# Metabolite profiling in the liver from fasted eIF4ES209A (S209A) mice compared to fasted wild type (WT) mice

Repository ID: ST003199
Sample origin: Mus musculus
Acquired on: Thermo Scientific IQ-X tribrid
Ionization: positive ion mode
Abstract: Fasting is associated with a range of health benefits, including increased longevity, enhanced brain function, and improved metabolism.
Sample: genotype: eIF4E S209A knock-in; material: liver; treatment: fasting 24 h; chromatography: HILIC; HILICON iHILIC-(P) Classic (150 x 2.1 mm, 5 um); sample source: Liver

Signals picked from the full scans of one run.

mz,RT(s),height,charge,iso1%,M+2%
259.129,163,6.8e4,-,-,-
577.281,163,5.9e4,1,31,-
97.076,163,5.0e4,-,-,-
244.264,163,4.0e4,-,-,-
160.043,163,4.0e4,-,-,-
125.082,163,3.7e4,-,-,-
122.027,163,3.6e4,-,-,-
182.093,163,3.1e4,-,-,-
448.379,163,3.0e4,-,-,-
165.066,163,2.9e4,-,-,-
272.186,163,2.6e4,-,-,-
216.067,163,2.4e4,-,-,-
357.214,165,1.3e5,1,16,-
316.212,165,9.1e4,-,-,-
213.123,165,5.5e4,-,-,-
219.124,165,3.9e4,-,-,-
144.102,165,2.4e4,-,-,-
274.140,166,1.6e5,-,-,-
252.109,166,7.5e4,-,-,-
227.114,166,3.7e4,-,-,-
256.129,166,2.6e4,-,-,-
217.118,168,9.9e4,-,-,-
218.114,168,7.0e4,-,-,-
212.105,168,6.2e4,-,-,-
185.092,168,5.1e4,-,-,-
471.249,168,3.6e4,-,-,-
246.152,168,2.9e4,-,-,-
200.103,168,2.8e4,-,-,-
330.228,168,2.6e4,-,-,-
298.117,168,2.5e4,-,-,-
251.091,169,3.4e5,-,-,-
170.081,169,3.2e5,1,9,-
269.161,169,2.6e5,1,15,-
88.039,169,2.5e5,-,-,-
226.144,169,8.8e4,-,-,-
102.037,169,6.9e4,-,-,-
282.143,169,5.7e4,-,-,-
128.082,169,3.8e4,-,-,-
326.378,169,3.7e4,-,-,-
193.108,169,3.6e4,-,-,-
280.129,169,3.4e4,-,-,-
210.043,169,3.4e4,-,-,-
220.133,169,2.7e4,-,-,-
353.042,169,2.6e4,-,-,-
613.283,171,2.8e5,1,33,10
232.118,171,2.5e5,1,9,-
250.109,171,2.1e5,-,-,-
250.081,171,2.0e5,-,-,-
250.078,171,1.9e5,-,-,-
212.107,171,8.2e4,-,-,-
158.081,171,8.1e4,-,-,-
233.095,171,7.2e4,-,-,-
250.114,171,6.8e4,-,-,-
443.171,171,6.5e4,-,-,-
203.103,171,5.3e4,-,-,-
311.161,171,5.1e4,-,-,-
498.289,171,4.0e4,-,-,-
254.100,171,4.0e4,-,-,-
140.082,171,3.2e4,-,-,-
312.016,171,2.9e4,-,-,-
223.108,172,9.4e4,-,-,-
480.278,172,3.6e4,-,-,-
462.268,172,2.8e4,-,-,-
150.077,172,2.5e4,-,-,-
149.082,174,2.3e5,-,-,-
74.060,174,9.4e4,-,-,-
297.145,174,3.7e4,-,-,-
121.051,174,3.7e4,-,-,-
178.053,174,2.7e4,-,-,-
140.071,174,2.6e4,-,-,-
300.174,174,2.4e4,-,-,-
151.061,176,6.9e4,-,-,-
162.058,176,4.0e4,-,-,-
243.113,176,2.4e4,-,-,-
133.061,177,1.7e5,-,-,-
276.135,177,5.9e4,-,-,-
226.082,177,3.9e4,-,-,-
318.210,177,2.9e4,-,-,-
200.092,177,2.9e4,-,-,-
207.080,177,2.8e4,-,-,-
245.059,177,2.4e4,-,-,-
306.112,179,2.2e5,1,12,-
86.060,179,1.7e5,-,-,-
430.405,179,9.8e4,-,-,-
286.140,179,8.9e4,-,-,-
304.151,179,7.8e4,-,-,-
328.094,179,6.5e4,-,-,-
250.155,179,6.4e4,-,-,-
327.122,179,6.4e4,-,-,-
182.048,179,6.2e4,-,-,-
445.166,179,5.8e4,-,-,-
272.161,179,5.4e4,-,-,-
156.102,179,4.5e4,-,-,-
344.068,179,3.7e4,-,-,-
197.059,179,3.3e4,-,-,-
174.112,179,3.0e4,-,-,-
191.103,179,2.6e4,-,-,-
286.311,179,2.6e4,-,-,-
199.181,180,3.7e5,-,-,-
266.124,180,2.3e5,1,11,10
